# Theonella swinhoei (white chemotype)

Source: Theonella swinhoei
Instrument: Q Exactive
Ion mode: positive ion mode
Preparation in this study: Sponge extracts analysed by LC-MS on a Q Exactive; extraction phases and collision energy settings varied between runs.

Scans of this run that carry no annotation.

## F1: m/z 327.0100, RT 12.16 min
<mz>89.0602 91.0579 98.9845 133.0859 174.9921 268.9779 273.1835 285.0090</mz>
<intensity>39 15 100 15 8 5 4 4</intensity>

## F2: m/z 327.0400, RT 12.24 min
<mz>89.0602 91.0579 98.9846 116.9950 133.0859 174.9921 268.9778 285.0096</mz>
<intensity>35 13 100 3 15 7 4 4</intensity>

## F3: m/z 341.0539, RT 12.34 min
<mz>73.0474 87.0445 91.0578 92.0565 114.0735 268.9778 285.0091 286.0090 303.0195</mz>
<intensity>12 4 100 3 4 11 38 9 8</intensity>

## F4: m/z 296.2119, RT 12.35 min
<mz>73.0474 87.0445 91.0579 147.0915 207.0537 225.0426 226.0431 227.0213 227.0408 251.0798 281.0504 283.0299 284.0302 296.2116</mz>
<intensity>4 4 24 3 3 34 7 3 4 2 2 10 2 100</intensity>

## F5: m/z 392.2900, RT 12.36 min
<mz>57.0707 71.0862 149.0232 150.0265 167.0337</mz>
<intensity>9 15 100 10 6</intensity>

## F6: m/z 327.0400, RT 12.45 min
<mz>89.0602 91.0578 98.9845 116.9948 133.0859 174.9920 268.9777 285.0090</mz>
<intensity>34 14 100 4 14 7 4 3</intensity>

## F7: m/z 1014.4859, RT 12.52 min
<mz>157.1332 183.1494 185.1284 185.1646 211.1439 233.1646 261.1572 270.1807 301.2271 312.1367 324.2267 330.1807 395.2651 788.5079</mz>
<intensity>51 81 50 32 72 100 26 11 10 10 34 17 15 12</intensity>

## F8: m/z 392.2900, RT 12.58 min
<mz>57.0707 71.0862 149.0232 150.0265 167.0338</mz>
<intensity>9 13 100 11 5</intensity>

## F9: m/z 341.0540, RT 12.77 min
<mz>73.0475 87.0446 91.0579 93.0372 114.0737 268.9778 277.0952 285.0092 286.0092 303.0197</mz>
<intensity>12 5 100 3 4 11 3 38 10 9</intensity>

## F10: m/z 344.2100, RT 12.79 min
<mz>87.0445 89.0602 90.0635 91.0579 133.0859 134.0893 177.1121 344.2113</mz>
<intensity>3 100 4 5 56 4 8 41</intensity>

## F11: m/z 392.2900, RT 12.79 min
<mz>57.0707 71.0862 149.0232 150.0265 167.0337</mz>
<intensity>10 12 100 11 6</intensity>

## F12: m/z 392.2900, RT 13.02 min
<mz>57.0707 71.0862 149.0232 150.0265 167.0337</mz>
<intensity>9 14 100 10 6</intensity>

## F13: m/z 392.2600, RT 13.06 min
<mz>57.0707 71.0862 149.0232 150.0266 167.0337</mz>
<intensity>10 14 100 11 6</intensity>

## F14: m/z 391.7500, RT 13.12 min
<mz>57.0706 71.0862 149.0232 150.0265 167.0338</mz>
<intensity>9 15 100 10 6</intensity>

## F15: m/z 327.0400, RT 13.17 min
<mz>73.0290 73.0474 89.0602 91.0578 98.9845 116.9949 133.0858 174.9920 268.9776 285.0091</mz>
<intensity>4 3 44 14 100 3 18 7 4 4</intensity>

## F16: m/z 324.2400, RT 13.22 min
<mz>72.0814 179.1178 180.1207 207.0535 225.1230 226.1263 233.0692 251.0790 277.0955 278.1854 324.2428</mz>
<intensity>2 13 1 1 41 6 2 1 7 2 100</intensity>

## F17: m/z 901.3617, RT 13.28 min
<mz>70.0658 740.2720 742.2673 743.2675 768.2682 769.2715 770.2668 771.2683</mz>
<intensity>6 3 10 3 42 29 100 45</intensity>

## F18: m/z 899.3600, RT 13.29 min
<mz>740.2740 742.2840 768.2679 769.2708 770.2667</mz>
<intensity>6 6 100 46 45</intensity>

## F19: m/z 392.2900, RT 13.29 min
<mz>57.0707 71.0862 149.0232 150.0266 167.0339</mz>
<intensity>10 14 100 11 6</intensity>

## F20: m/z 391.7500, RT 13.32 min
<mz>57.0707 71.0862 149.0232 150.0266 167.0338</mz>
<intensity>9 14 100 9 6</intensity>

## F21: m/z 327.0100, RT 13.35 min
<mz>73.0290 89.0602 91.0579 98.9846 133.0859 174.9921 268.9775 285.0090</mz>
<intensity>5 45 13 100 19 8 5 4</intensity>

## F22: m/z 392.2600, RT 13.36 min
<mz>57.0707 71.0862 149.0232 150.0266 167.0336</mz>
<intensity>12 15 100 11 6</intensity>

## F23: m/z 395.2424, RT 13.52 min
<mz>57.0706 203.1064 259.1688 260.1721 393.2087</mz>
<intensity>3 19 100 21 5</intensity>

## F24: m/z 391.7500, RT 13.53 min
<mz>57.0706 71.0862 149.0232 150.0265 167.0337</mz>
<intensity>9 14 100 10 6</intensity>

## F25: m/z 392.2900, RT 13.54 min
<mz>57.0706 71.0862 149.0232 150.0265 167.0337</mz>
<intensity>10 14 100 11 6</intensity>

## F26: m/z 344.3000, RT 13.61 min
<mz>89.0602 90.0635 133.0859 134.0892 177.1119 240.2317 241.2351</mz>
<intensity>100 5 55 4 9 87 19</intensity>

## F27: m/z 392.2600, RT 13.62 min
<mz>57.0707 71.0862 149.0232 150.0266 167.0337</mz>
<intensity>9 14 100 10 6</intensity>

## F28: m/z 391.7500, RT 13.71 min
<mz>57.0707 71.0863 149.0232 150.0264 167.0337</mz>
<intensity>9 14 100 10 5</intensity>

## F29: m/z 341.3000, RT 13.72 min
<mz>57.0706 71.0862 73.0475 85.1016 87.0445 91.0579 95.0860 240.2318 268.9779 277.0947 285.0092 286.0094 287.0070 303.0198</mz>
<intensity>4 3 17 4 4 62 3 100 8 3 32 8 5 4</intensity>

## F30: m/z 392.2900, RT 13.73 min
<mz>57.0707 71.0863 149.0233 150.0266 167.0337</mz>
<intensity>9 14 100 10 5</intensity>

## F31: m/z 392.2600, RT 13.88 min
<mz>57.0707 71.0862 149.0232 150.0265 167.0336</mz>
<intensity>9 14 100 11 6</intensity>

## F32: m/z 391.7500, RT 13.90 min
<mz>57.0706 71.0862 149.0232 150.0265 167.0338</mz>
<intensity>9 13 100 8 6</intensity>

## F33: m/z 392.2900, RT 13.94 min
<mz>57.0707 71.0862 149.0232 150.0265 167.0337</mz>
<intensity>10 14 100 10 5</intensity>

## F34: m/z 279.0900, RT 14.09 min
<mz>57.0707 149.0232 150.0265 219.0566 279.0928</mz>
<intensity>5 100 9 8 61</intensity>

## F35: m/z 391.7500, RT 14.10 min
<mz>57.0707 71.0862 149.0232 150.0266 167.0339</mz>
<intensity>11 14 100 10 6</intensity>

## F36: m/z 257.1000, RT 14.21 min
<mz>89.0602 90.0634 129.0698 133.0859 134.0892 151.0963 177.1119 195.1224 207.1166 239.1484</mz>
<intensity>100 5 4 56 5 5 6 4 14 15</intensity>

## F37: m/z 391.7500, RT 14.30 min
<mz>57.0707 71.0862 149.0232 150.0265 167.0337</mz>
<intensity>10 14 100 10 6</intensity>

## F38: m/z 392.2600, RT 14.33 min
<mz>57.0707 71.0862 149.0232 150.0265 167.0339</mz>
<intensity>9 14 100 10 5</intensity>

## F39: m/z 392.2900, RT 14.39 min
<mz>57.0707 71.0863 149.0232 150.0265 167.0338</mz>
<intensity>10 13 100 12 6</intensity>

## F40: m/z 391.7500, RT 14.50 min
<mz>57.0707 71.0862 149.0232 150.0267 167.0337</mz>
<intensity>10 14 100 11 6</intensity>

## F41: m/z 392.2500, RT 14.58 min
<mz>57.0707 71.0862 149.0233 150.0266 167.0336</mz>
<intensity>10 15 100 11 6</intensity>

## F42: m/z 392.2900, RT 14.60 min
<mz>57.0707 71.0862 149.0232 150.0266 167.0340</mz>
<intensity>10 15 100 11 5</intensity>

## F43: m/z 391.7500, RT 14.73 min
<mz>57.0707 71.0862 149.0232 150.0265 167.0338</mz>
<intensity>9 14 100 9 5</intensity>

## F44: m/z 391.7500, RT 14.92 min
<mz>57.0707 71.0862 149.0232 150.0266 167.0337</mz>
<intensity>10 14 100 10 7</intensity>

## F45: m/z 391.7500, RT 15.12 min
<mz>57.0707 71.0862 149.0232 150.0265 167.0336</mz>
<intensity>9 14 100 9 6</intensity>

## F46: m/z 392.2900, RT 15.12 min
<mz>57.0707 71.0862 149.0232 150.0265 167.0337</mz>
<intensity>10 14 100 10 6</intensity>

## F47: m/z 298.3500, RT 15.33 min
<mz>87.0446 89.0602 133.0859 177.1120 283.1745 298.3463</mz>
<intensity>3 100 56 11 8 49</intensity>

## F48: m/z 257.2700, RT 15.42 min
<mz>88.0762 89.0602 90.0635 133.0859 134.0893 151.0962 177.1121 195.1226 239.1485 257.2664</mz>
<intensity>4 100 6 54 4 4 6 4 14 10</intensity>

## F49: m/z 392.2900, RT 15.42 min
<mz>57.0707 71.0862 149.0232 150.0265 167.0338</mz>
<intensity>10 15 100 11 6</intensity>

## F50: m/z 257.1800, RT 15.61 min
<mz>88.0763 89.0602 90.0635 133.0859 134.0894 151.0964 177.1119 195.1226 239.1485</mz>
<intensity>4 100 5 55 4 5 6 3 15</intensity>

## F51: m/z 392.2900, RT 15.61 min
<mz>57.0707 71.0862 149.0231 150.0266 167.0338</mz>
<intensity>10 14 100 10 6</intensity>

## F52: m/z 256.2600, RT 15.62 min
<mz>88.0762 89.0602 90.0634 133.0859 134.0891 151.0964 177.1119 195.1225 239.1484 256.2630</mz>
<intensity>4 100 4 56 4 4 7 4 15 44</intensity>

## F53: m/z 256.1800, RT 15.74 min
<mz>89.0602 90.0635 133.0859 134.0892 151.0963 177.1120 195.1224 239.1484</mz>
<intensity>100 4 54 4 4 7 4 16</intensity>

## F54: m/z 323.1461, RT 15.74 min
<mz>113.0597 207.0538 233.0705 251.0806 251.1249 252.1287 277.0957 299.0613 323.1459</mz>
<intensity>4 6 7 6 67 9 15 6 100</intensity>

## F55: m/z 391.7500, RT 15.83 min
<mz>57.0707 71.0862 149.0232 150.0265 167.0338</mz>
<intensity>10 15 100 10 6</intensity>

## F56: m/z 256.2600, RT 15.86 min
<mz>89.0602 90.0634 133.0859 134.0892 151.0963 177.1118 195.1224 239.1484 256.2629</mz>
<intensity>100 5 57 4 5 7 4 16 7</intensity>

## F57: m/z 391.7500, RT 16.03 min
<mz>57.0707 71.0862 149.0231 150.0265 167.0336</mz>
<intensity>10 14 100 11 6</intensity>

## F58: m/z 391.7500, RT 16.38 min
<mz>57.0707 71.0862 149.0231 150.0264 167.0337</mz>
<intensity>10 15 100 10 6</intensity>

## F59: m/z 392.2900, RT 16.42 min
<mz>57.0707 71.0862 149.0231 150.0265 167.0337</mz>
<intensity>10 15 100 11 6</intensity>

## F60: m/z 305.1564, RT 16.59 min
<mz>55.0550 73.0654 74.0687 305.1564</mz>
<intensity>1 15 1 100</intensity>
